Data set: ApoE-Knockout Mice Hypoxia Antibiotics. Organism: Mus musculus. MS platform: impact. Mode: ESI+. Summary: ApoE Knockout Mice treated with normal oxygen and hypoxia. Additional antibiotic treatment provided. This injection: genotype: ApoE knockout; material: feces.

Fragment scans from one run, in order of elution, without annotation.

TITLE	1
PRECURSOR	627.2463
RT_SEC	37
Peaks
121.0290  25, 126.0540  21
138.0544  37, 150.0544  18
167.0342  26, 186.0768  24
189.0860  22, 197.0467  46
204.0877  45, 214.0716  17
215.0562  19, 274.0919  100
292.1013  19, 624.0329  42

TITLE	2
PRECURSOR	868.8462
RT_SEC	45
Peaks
167.0345  18, 168.0655  13
179.0348  11, 197.0440  20
204.0882  24, 217.1184  18
256.0803  17, 274.0916  100
292.1030  33, 555.2409  18
573.2493  26, 603.3015  13
789.3611  32, 790.3602  12

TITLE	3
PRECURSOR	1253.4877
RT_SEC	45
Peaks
168.0659  17, 186.0767  39
189.0872  18, 204.0872  100
274.0919  59, 292.1029  62
306.1662  35, 348.1006  17
366.1396  20, 495.1816  45
496.1898  16, 509.2440  24
800.3386  21, 1253.4812  16

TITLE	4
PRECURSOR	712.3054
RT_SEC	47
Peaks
121.0287  14, 167.0344  43
179.0356  15, 186.0763  20
197.0451  18, 204.0862  13
214.0696  13, 256.0815  16
274.0916  100, 275.0951  12
292.1019  32, 476.2816  39
679.3597  66, 680.3660  19

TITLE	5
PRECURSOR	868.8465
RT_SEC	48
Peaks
121.0292  14, 167.0341  18
204.0875  32, 214.0719  12
217.1184  22, 256.0815  19
274.0922  100, 275.0969  22
292.1022  34, 555.2385  36
573.2481  23, 603.2995  18
789.3630  27, 790.3690  16

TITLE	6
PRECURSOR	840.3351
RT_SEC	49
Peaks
138.0570  9, 167.0345  19
197.0445  21, 204.0854  12
217.1190  25, 256.0815  11
274.0922  100, 275.0951  14
292.1017  29, 480.2097  17
498.2186  15, 516.2286  16
732.3383  27, 733.3459  16

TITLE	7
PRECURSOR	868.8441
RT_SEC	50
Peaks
167.0336  19, 186.0764  19
197.0445  16, 204.0867  20
217.1168  20, 256.0818  12
274.0919  100, 275.0952  10
292.1018  32, 555.2415  18
573.2494  22, 603.2921  13
622.0336  10, 789.3622  22

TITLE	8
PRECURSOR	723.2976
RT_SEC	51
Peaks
126.0561  23, 138.0547  31
144.0648  28, 167.0337  35
186.0766  40, 197.0462  50
204.0864  48, 217.1189  32
274.0921  100, 292.1024  41
555.2381  42, 573.2516  50
603.3021  24, 604.3010  22

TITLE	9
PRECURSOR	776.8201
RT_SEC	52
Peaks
138.0551  14, 167.0340  25
197.0447  26, 204.0851  25
229.1191  14, 232.0825  13
274.0927  100, 275.0961  12
292.1027  25, 399.1892  18
417.1970  11, 498.2528  22
516.2637  25, 605.3129  39

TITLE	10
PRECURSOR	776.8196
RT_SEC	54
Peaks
121.0288  13, 138.0550  14
167.0333  24, 197.0451  24
204.0868  32, 229.1174  14
256.0804  17, 274.0920  100
275.0932  14, 292.1017  40
399.1872  18, 516.2625  24
605.3123  28, 606.3098  13

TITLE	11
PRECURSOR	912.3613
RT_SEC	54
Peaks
167.0341  23, 186.0750  13
197.0451  19, 204.0884  23
215.0569  11, 217.1188  14
256.0821  13, 274.0921  100
275.0956  22, 292.1019  35
603.2971  12, 660.2831  33
876.3913  36, 877.3925  16

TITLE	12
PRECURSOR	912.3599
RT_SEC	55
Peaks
126.0555  12, 167.0348  18
179.0333  10, 197.0445  16
204.0871  16, 256.0804  10
274.0918  100, 275.0962  16
292.1022  39, 293.1075  9
642.2736  13, 660.2836  29
876.3896  25, 877.3878  13

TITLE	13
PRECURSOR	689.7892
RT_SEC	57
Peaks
121.0283  15, 126.0543  19
167.0345  29, 179.0339  14
186.0749  23, 196.0603  13
197.0443  25, 204.0873  27
219.1334  20, 256.0797  12
274.0924  100, 292.1015  32
399.1858  12, 435.2068  23

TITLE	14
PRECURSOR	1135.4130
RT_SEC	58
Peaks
126.0560  10, 138.0544  25
167.0352  13, 168.0658  33
186.0756  16, 204.0875  90
205.0907  12, 274.0920  100
275.0941  18, 292.1022  42
366.1394  69, 367.1416  12
528.1929  15, 657.2319  20

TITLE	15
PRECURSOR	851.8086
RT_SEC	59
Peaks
138.0549  40, 167.0330  27
168.0651  39, 186.0776  23
204.0873  69, 214.0739  18
229.1556  51, 230.1613  21
231.1712  100, 232.1731  26
274.0909  87, 292.1035  27
366.1384  47, 622.0244  47

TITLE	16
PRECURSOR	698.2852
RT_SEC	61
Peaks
121.0278  18, 167.0338  44
179.0321  15, 186.0767  22
197.0445  38, 204.0870  32
214.0724  17, 215.1431  17
234.1073  24, 256.0808  17
274.0923  100, 275.0974  16
292.1022  15, 448.2403  21

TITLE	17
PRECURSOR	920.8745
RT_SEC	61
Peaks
138.0563  16, 167.0321  13
179.0342  11, 197.0432  15
204.0875  23, 256.0826  15
274.0922  100, 275.0944  12
292.1026  51, 642.2709  13
660.2827  21, 876.3900  24
877.3871  18, 898.3734  14

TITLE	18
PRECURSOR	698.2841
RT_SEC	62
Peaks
121.0280  12, 166.0519  13
167.0335  37, 186.0755  13
197.0435  26, 204.0881  27
214.0673  14, 215.1369  12
234.1101  15, 256.0797  15
274.0919  100, 275.0964  16
292.1017  20, 448.2409  19

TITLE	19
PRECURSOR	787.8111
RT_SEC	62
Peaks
167.0328  33, 186.0749  17
197.0474  13, 204.0871  48
215.0557  14, 256.0825  15
274.0934  100, 275.0978  21
292.0990  30, 314.0826  13
399.1893  16, 498.2589  27
516.2582  16, 605.3149  25

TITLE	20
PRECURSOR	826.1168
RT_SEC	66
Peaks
146.0602  5, 147.0606  4
188.0717  56, 189.0753  7
205.0987  9, 622.0283  100
623.0309  14

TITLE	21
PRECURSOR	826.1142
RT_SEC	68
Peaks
146.0609  7, 159.0893  4
188.0701  38, 189.0730  10
205.0968  13, 274.0899  4
621.9413  5, 622.0277  100
623.0300  16

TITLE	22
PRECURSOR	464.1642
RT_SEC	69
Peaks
97.0278  11, 108.0480  12
146.0595  24, 167.0312  12
188.0707  100, 188.1428  10
226.0361  12, 232.0757  13
263.0956  11, 274.0687  15
278.0532  13, 289.9339  11
307.1194  11, 447.2096  15

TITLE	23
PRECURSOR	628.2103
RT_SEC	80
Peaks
106.0640  17, 147.0921  25
151.0857  23, 160.0436  24
174.0593  30, 175.0863  42
189.0704  17, 192.0650  14
278.1403  11, 279.1174  25
307.1099  56, 324.1376  100
325.1339  19, 368.1275  25

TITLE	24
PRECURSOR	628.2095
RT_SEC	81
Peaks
106.0640  34, 160.0441  33
174.0582  48, 175.0877  56
189.0708  33, 191.0838  16
261.1032  17, 274.0959  19
279.1164  28, 307.1096  78
308.1158  24, 324.1367  100
325.1372  33, 368.1290  31

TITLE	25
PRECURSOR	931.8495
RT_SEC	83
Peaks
126.0549  28, 167.0371  20
174.0597  20, 179.0349  29
204.0864  45, 274.0905  30
307.1114  49, 316.1011  48
324.1369  100, 325.1381  27
334.1156  37, 368.1288  20
506.2430  32, 537.1914  21

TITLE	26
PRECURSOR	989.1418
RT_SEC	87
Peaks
106.0631  9, 130.0682  9
151.0878  13, 160.0436  12
174.0589  13, 175.0872  29
189.0674  7, 191.0837  7
209.0913  10, 279.1144  17
307.1116  39, 324.1377  100
325.1427  18, 368.1242  25

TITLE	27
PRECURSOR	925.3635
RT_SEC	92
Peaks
106.0655  32, 138.0538  20
151.0867  21, 168.0656  19
186.0759  18, 204.0883  31
274.0925  56, 292.0972  27
307.1110  54, 324.1369  100
325.1411  19, 366.1412  24
368.1270  21, 534.2761  46

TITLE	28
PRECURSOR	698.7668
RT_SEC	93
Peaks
121.0291  18, 167.0345  22
179.0336  22, 186.0746  18
197.0458  36, 204.0873  19
219.1371  20, 247.1141  30
274.0480  17, 274.0914  100
292.1049  40, 324.1377  29
366.1375  16, 449.2047  19

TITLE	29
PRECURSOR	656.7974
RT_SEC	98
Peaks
121.0269  30, 126.0562  39
167.0351  41, 168.0632  25
179.0345  29, 186.0764  44
197.0444  60, 215.1393  39
230.1126  29, 256.0827  28
274.0914  100, 292.1026  26
334.1130  26, 444.2500  38

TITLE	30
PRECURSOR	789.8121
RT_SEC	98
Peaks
167.0347  25, 179.0334  14
197.0455  22, 204.0880  19
227.1022  16, 232.0835  14
256.0821  13, 274.0929  100
275.0928  14, 292.1019  31
344.1808  67, 431.2115  15
631.2922  36, 632.2946  21

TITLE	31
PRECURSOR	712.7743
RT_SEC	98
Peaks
126.0549  33, 167.0341  37
179.0340  62, 186.0766  33
196.0607  39, 197.0459  31
204.0871  56, 219.1345  36
274.0911  95, 292.1032  24
316.1033  100, 334.1128  31
435.2065  40, 537.1946  25

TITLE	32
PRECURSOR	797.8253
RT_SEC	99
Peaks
167.0343  25, 179.0336  37
186.0769  18, 197.0462  16
204.0871  24, 215.0564  15
229.1208  18, 274.0922  100
292.1029  24, 316.1043  54
334.1122  15, 399.1865  33
516.2650  32, 605.3129  39

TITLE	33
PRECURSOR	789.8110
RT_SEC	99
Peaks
121.0289  21, 138.0562  17
167.0336  34, 186.0770  16
197.0439  17, 204.0866  24
215.0551  16, 256.0803  16
274.0925  100, 275.0936  19
292.1016  22, 344.1813  60
631.2923  32, 632.2962  19

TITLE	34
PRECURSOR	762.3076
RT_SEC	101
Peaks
126.0565  25, 167.0339  33
179.0350  20, 186.0742  19
196.0599  17, 197.0459  25
204.0881  26, 256.0813  21
274.0917  100, 292.1028  28
306.1645  23, 316.1029  41
334.1124  20, 534.2756  30

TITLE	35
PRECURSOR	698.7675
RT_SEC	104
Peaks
121.0269  21, 150.0570  14
167.0324  55, 179.0326  12
186.0779  15, 197.0455  16
204.0859  29, 256.0812  12
274.0899  100, 275.0959  14
292.1038  26, 316.1345  16
334.1439  12, 449.2060  15

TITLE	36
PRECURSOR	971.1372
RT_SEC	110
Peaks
106.0650  23, 160.0434  13
174.0553  15, 192.0480  19
333.0893  4, 350.1167  35
351.1201  8, 622.0284  100
623.0305  13

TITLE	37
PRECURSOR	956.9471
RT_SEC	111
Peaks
126.0553  6, 167.0342  15
179.0344  7, 186.0771  12
196.0619  6, 197.0457  14
204.0870  24, 215.0555  6
215.1402  8, 256.0816  11
274.0927  100, 275.0954  13
292.1027  29, 751.4327  9

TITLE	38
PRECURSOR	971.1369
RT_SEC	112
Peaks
106.0653  33, 160.0432  14
174.0555  19, 192.0477  21
193.0522  6, 204.0876  5
211.0732  6, 274.0918  6
333.0905  4, 350.1162  27
351.1191  6, 622.0284  100
623.0314  15

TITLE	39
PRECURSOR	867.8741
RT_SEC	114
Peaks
121.0293  9, 126.0547  9
167.0335  20, 197.0454  27
204.0872  21, 215.0576  9
256.0839  11, 274.0920  100
292.1038  36, 294.1790  10
405.2103  9, 545.2914  39
546.2957  12, 787.4174  19

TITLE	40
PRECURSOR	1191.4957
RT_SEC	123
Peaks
337.2522  11, 462.2671  100
463.2701  25, 464.2672  6
480.2774  59, 481.2800  20
498.2880  53, 499.2906  16
516.2984  12, 1013.5781  11
1014.5811  7, 1031.5865  12
1032.5900  7, 1111.5447  8

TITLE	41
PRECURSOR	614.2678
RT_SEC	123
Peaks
126.0218  9, 208.0646  8
209.1327  4, 213.1642  5
227.1433  9, 319.2419  12
337.2525  40, 338.2555  10
462.2664  100, 463.2693  26
464.2680  8, 480.2754  14
481.2779  4, 498.2868  5

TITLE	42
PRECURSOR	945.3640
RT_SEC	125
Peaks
160.0428  100, 161.0453  11
162.0414  6, 191.0820  12
337.2523  18, 350.1162  48
351.1207  7, 462.2661  56
463.2698  23, 464.2702  6
480.2766  30, 481.2819  7
498.2879  25, 499.2913  8

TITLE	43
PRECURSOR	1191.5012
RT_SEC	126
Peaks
337.2525  15, 462.2670  100
463.2693  28, 464.2679  10
480.2765  83, 481.2790  22
482.2768  6, 498.2877  63
499.2898  18, 516.2970  15
1013.5769  14, 1014.5814  6
1031.5886  14, 1111.5443  7

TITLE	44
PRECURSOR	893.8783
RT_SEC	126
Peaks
126.0226  5, 209.1333  6
227.1377  5, 337.2532  27
338.2599  12, 462.2654  100
463.2685  37, 464.2650  9
480.2782  49, 481.2797  15
482.2774  7, 498.2884  22
499.2880  7, 516.2889  5

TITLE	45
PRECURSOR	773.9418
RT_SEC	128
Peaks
126.0221  41, 159.1174  4
208.0641  5, 319.2418  8
337.2520  20, 338.2559  6
355.2630  18, 462.2664  55
463.2695  15, 464.2660  5
480.2769  100, 481.2796  30
482.2779  9, 498.2854  10

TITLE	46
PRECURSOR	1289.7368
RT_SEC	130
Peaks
126.0222  11, 337.2525  6
355.2635  4, 462.2672  23
463.2668  7, 480.2771  100
481.2803  30, 482.2793  11
498.2868  22, 499.2886  7
516.2966  7, 1031.5874  21
1032.5886  11, 1033.5912  5

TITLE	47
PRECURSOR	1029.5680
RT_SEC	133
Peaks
337.2520  15, 460.2491  10
462.2664  100, 463.2709  28
464.2694  7, 478.2607  15
480.2770  92, 481.2796  33
496.2711  23, 498.2868  39
499.2908  11, 512.2661  17
514.2776  7, 516.2948  20

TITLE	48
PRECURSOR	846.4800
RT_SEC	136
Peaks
126.0219  6, 227.1797  5
267.1745  13, 313.1797  4
331.1891  9, 337.2519  27
338.2553  6, 462.2663  100
463.2694  31, 464.2664  9
480.2779  25, 481.2809  7
498.2855  14, 499.2901  5

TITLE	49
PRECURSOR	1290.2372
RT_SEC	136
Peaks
337.2545  10, 462.2677  100
463.2683  34, 464.2686  11
480.2763  66, 481.2801  27
482.2845  8, 498.2882  58
499.2894  23, 516.2973  31
517.2983  7, 1031.5870  28
1032.5891  17, 1033.5939  13

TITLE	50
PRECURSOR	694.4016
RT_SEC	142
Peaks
120.0806  12, 157.0997  7
185.0917  10, 215.1385  100
216.1444  13, 231.1153  10
248.1400  12, 261.1551  7
276.1353  9, 302.1703  19
303.1753  6, 372.1928  7
389.2200  7, 486.2692  9

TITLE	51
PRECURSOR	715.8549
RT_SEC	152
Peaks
86.0977  29, 120.0806  100
132.1019  30, 143.1178  40
173.1274  62, 189.0682  24
189.1236  85, 201.1263  36
205.0970  41, 302.1523  19
350.1359  20, 371.1771  24
371.2311  29, 548.2148  18

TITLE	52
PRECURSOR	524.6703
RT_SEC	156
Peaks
106.0652  38, 114.0372  28
160.0436  100, 163.0854  10
165.0925  10, 173.0720  14
191.0800  15, 201.0664  25
213.0664  19, 217.0645  10
259.0721  25, 287.0842  10
333.0901  44, 334.0937  11

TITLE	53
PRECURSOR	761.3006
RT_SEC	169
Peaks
184.0734  100, 185.0776  7
241.1335  5, 299.1389  16
300.1416  5, 457.1632  5
475.1694  49, 476.1722  16
477.1743  4

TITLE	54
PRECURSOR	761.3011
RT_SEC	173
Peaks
184.0742  76, 241.1336  6
299.1393  100, 300.1415  21
457.1621  11, 458.1627  4
475.1712  60, 476.1728  22

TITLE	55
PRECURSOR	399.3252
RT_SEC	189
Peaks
95.0869  59, 102.0554  77
109.1018  100, 121.1025  63
123.1154  79, 133.1014  70
161.1316  68, 175.1467  67
189.1639  81, 201.1637  62
294.2806  58, 317.2474  60
324.2912  67, 342.3025  67

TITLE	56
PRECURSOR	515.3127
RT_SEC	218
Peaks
104.1070  41, 146.9821  20
313.2744  29, 415.2214  4
459.2478  100, 460.2522  14

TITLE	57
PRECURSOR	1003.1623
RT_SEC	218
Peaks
104.1070  36, 184.0742  31
459.2480  23, 460.2501  6
478.3305  5, 496.3395  100
497.3429  32, 498.3475  7
518.3212  77, 519.3236  21
520.3232  4, 991.6704  15
992.6719  8

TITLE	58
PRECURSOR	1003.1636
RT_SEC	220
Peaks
104.1074  55, 184.0735  51
459.2480  28, 460.2476  6
478.3326  9, 496.3397  100
497.3432  38, 498.3487  5
508.3380  7, 518.3213  67
519.3248  28, 520.3306  5
991.6722  14, 992.6782  7

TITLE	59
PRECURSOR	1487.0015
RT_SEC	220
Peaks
104.1066  9, 184.0755  18
478.3313  6, 496.3398  100
497.2542  5, 497.3404  25
510.3579  5, 518.3218  12
519.3234  5, 599.4338  5
991.6700  25, 992.6771  24
993.6922  8, 1013.6442  5

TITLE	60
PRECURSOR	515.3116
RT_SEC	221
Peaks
104.1069  33, 146.9832  18
184.0704  5, 187.1060  6
313.2734  40, 314.2807  7
459.2471  100, 460.2511  13

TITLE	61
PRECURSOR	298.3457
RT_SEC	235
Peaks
118.1473  7, 120.0838  7
140.0290  8, 143.0877  9
153.0060  7, 156.1703  8
158.1903  15, 184.0756  20
186.2229  28, 211.1380  9
216.9769  8, 273.9857  9
282.1410  14, 298.3458  100

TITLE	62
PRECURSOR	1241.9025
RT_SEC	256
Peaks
105.1124  5, 118.0002  4
164.9915  4, 184.0736  100
185.0756  12, 498.2922  4
760.5826  30, 761.5094  4
761.5831  13, 762.5875  6
782.5508  8

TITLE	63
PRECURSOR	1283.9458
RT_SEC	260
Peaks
86.0987  5, 104.1076  13
184.0740  100, 185.0786  11
487.2844  7, 524.3718  52
525.3704  14, 526.3755  4
546.3538  9, 760.5851  30
761.5919  13, 762.5934  6
1283.9503  13

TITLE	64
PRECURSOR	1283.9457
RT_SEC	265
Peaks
104.1069  20, 143.8797  4
184.0738  100, 185.0812  5
496.3385  5, 524.3737  42
525.3764  11, 546.3560  6
547.3401  4, 756.5490  5
760.5834  30, 761.5905  18
782.5678  5, 1283.9509  11

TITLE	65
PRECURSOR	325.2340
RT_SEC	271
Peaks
119.8919  6, 148.9639  6
160.0842  5, 174.0899  4
184.0764  4, 184.1676  5
184.2056  14, 185.2073  8
186.2216  100, 187.2209  8
236.8540  5

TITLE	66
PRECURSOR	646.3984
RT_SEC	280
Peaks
165.0964  4, 199.0224  13
469.3651  100, 470.3683  30
471.3702  5, 646.4059  7

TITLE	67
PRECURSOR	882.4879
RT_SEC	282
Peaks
104.1055  7, 160.0438  7
184.0699  7, 283.9997  11
303.9893  9, 305.9225  10
305.9805  100, 306.9822  16
562.2033  7, 573.4813  9
577.5073  8, 578.5273  14
782.5645  7, 882.4862  20

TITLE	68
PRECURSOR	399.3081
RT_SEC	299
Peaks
86.0951  5, 111.0536  4
117.9613  6, 183.1238  4
184.0790  3, 185.1071  4
201.0107  4, 202.1586  4
247.9202  3, 283.2555  3
307.9532  4, 339.2297  11
339.9904  5, 399.3082  100

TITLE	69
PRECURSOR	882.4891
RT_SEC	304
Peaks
104.1063  11, 146.9795  7
184.0738  5, 274.0879  5
283.9976  7, 303.9865  6
305.9783  100, 306.9870  9
355.1551  6, 581.5080  6
605.5507  6, 782.5645  8
783.5696  7, 882.4861  17

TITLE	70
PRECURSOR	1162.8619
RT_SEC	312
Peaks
146.9534  5, 146.9816  34
147.9933  6, 184.0721  25
577.5265  15, 578.5348  6
599.5002  25, 600.5071  10
723.4965  45, 724.4949  17
782.5657  100, 783.5717  60
784.5704  14, 785.5740  7

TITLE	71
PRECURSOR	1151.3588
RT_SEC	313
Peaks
104.1083  7, 146.9835  15
164.9927  13, 184.0727  100
185.0702  7, 599.5007  13
723.4964  14, 724.4942  13
760.5845  25, 760.6475  8
761.5839  11, 782.5634  43
783.5684  37, 784.5665  7

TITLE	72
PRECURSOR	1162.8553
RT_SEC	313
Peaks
146.9836  56, 184.0747  27
198.0929  9, 504.3354  10
577.5188  10, 599.5003  29
600.5005  12, 723.4927  57
724.4968  15, 760.5829  9
782.4119  13, 782.5681  100
783.5684  80, 784.5766  12

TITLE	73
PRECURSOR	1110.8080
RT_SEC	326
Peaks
86.0965  6, 146.9834  41
164.9930  7, 467.2565  5
577.5202  16, 578.5215  7
599.4985  25, 600.5057  15
723.4911  44, 724.4952  17
725.4915  7, 782.5648  100
783.5675  43, 784.5759  15

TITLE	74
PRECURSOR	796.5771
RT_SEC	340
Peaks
146.9822  28, 162.9535  13
184.0739  100, 185.0765  15
265.2555  8, 577.5120  7
589.5343  9, 599.4992  10
611.5028  11, 613.5221  10
723.4913  12, 724.5035  13
740.4639  7, 782.5632  14

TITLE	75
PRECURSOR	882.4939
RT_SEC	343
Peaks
48.9592  8, 86.0936  9
146.9780  11, 184.0770  14
186.0810  9, 265.9242  8
289.9936  9, 305.9806  100
306.9825  27, 307.9835  9
626.2620  8, 749.1956  8
782.4401  8, 882.4933  23

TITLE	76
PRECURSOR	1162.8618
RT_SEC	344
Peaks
86.0958  14, 146.9826  40
184.0726  35, 577.5173  13
599.5021  21, 600.5041  11
723.4922  38, 724.4927  13
725.5108  7, 760.5861  12
782.5684  100, 783.5696  41
784.5748  26, 808.6034  8

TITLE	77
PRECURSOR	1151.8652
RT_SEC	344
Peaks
86.0969  5, 146.9827  10
184.0729  100, 185.0755  8
186.0800  8, 599.4981  6
600.5100  5, 723.4912  15
724.4867  7, 756.5459  7
760.5854  16, 761.5840  7
782.5667  35, 783.5716  17

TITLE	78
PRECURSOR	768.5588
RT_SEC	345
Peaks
86.0934  4, 125.0036  5
146.9830  19, 184.0737  100
185.0788  7, 599.5029  8
723.4918  5, 760.5798  7

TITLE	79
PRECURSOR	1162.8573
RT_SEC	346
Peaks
86.0958  6, 146.9823  25
184.0730  37, 577.5123  11
599.5042  13, 600.5049  10
723.4913  27, 724.5009  12
782.4432  8, 782.5650  100
783.5709  45, 784.5745  15
808.5710  9, 809.5793  6

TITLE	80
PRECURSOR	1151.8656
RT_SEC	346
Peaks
146.9832  20, 184.0745  100
185.0773  13, 599.5079  7
600.4988  8, 723.4924  18
724.5035  10, 756.5543  7
760.5857  28, 761.5837  12
762.5931  7, 782.5637  49
783.5682  28, 784.5594  8

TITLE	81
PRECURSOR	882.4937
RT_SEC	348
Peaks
109.1042  7, 146.9814  8
184.0719  16, 267.9999  10
284.9853  9, 303.9903  11
305.9804  100, 306.9836  19
307.9767  8, 577.5187  7
603.5467  9, 782.5822  11
880.4891  11, 882.4874  24

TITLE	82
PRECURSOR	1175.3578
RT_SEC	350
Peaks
86.0988  18, 146.9819  39
184.0746  87, 185.0745  15
599.5001  17, 600.5052  18
723.4958  49, 724.4948  16
760.5793  17, 782.5659  100
783.5682  42, 784.5768  26
808.5779  20, 810.5961  22

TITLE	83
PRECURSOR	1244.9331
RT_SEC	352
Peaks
146.9823  21, 164.9888  11
184.0753  6, 366.1502  6
577.5165  8, 599.5026  22
600.5098  8, 723.4916  29
756.5565  6, 782.4545  8
782.5663  100, 783.5705  39
784.5782  16, 1179.5548  5

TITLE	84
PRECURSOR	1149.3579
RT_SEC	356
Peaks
125.0052  5, 146.9832  15
184.0743  100, 185.0758  7
577.5286  5, 599.5020  9
600.5024  5, 723.4912  14
756.5485  7, 760.5828  28
761.5869  11, 782.5651  44
783.5678  24, 784.5662  5

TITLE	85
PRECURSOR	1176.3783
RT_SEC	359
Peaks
146.9820  28, 184.0735  77
599.5043  33, 625.5315  14
645.4972  10, 723.4930  41
724.5057  21, 760.5681  14
782.5652  100, 783.5715  58
784.5724  12, 807.5664  13
808.5762  33, 810.5871  21

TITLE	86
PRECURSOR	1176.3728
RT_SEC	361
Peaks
146.9826  43, 184.0357  12
184.0754  100, 206.0590  13
599.4996  14, 723.4955  27
724.4916  19, 749.5082  24
760.5814  21, 782.5675  83
783.5661  48, 806.5717  13
808.5719  26, 810.5049  12

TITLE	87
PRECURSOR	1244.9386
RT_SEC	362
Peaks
86.0980  5, 146.9831  20
467.2549  5, 577.5189  9
599.4987  10, 600.5071  15
723.4935  23, 724.5024  8
725.5129  9, 782.5656  100
782.6624  8, 783.5685  46
784.5689  14

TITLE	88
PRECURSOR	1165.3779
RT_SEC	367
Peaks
86.0977  8, 146.9829  39
184.0746  71, 198.0918  7
577.5179  13, 599.4993  21
600.5026  10, 723.4931  41
724.4971  16, 760.5860  10
782.5655  100, 783.5684  47
784.5758  13, 785.5778  9

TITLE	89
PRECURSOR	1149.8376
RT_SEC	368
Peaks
146.9825  12, 184.0734  100
185.0755  7, 577.5159  5
599.4966  9, 723.4933  14
724.4903  8, 756.5479  6
760.5866  24, 761.5865  8
762.6084  4, 782.5638  36
783.5662  15, 784.5703  5

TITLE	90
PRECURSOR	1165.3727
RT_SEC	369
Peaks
146.9828  44, 164.9918  11
184.0748  60, 577.5159  9
599.4998  27, 600.5089  16
723.4945  31, 724.4995  20
760.5795  11, 782.5663  100
783.5698  54, 784.5750  30
785.5795  11, 786.5991  7

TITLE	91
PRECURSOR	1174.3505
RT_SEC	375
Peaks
146.9801  38, 184.0731  100
599.4786  20, 600.5020  18
723.4891  25, 760.5650  16
761.5911  13, 782.5641  74
783.5768  31, 784.5695  11
808.5808  20, 810.5872  12
828.5340  12, 832.5746  14
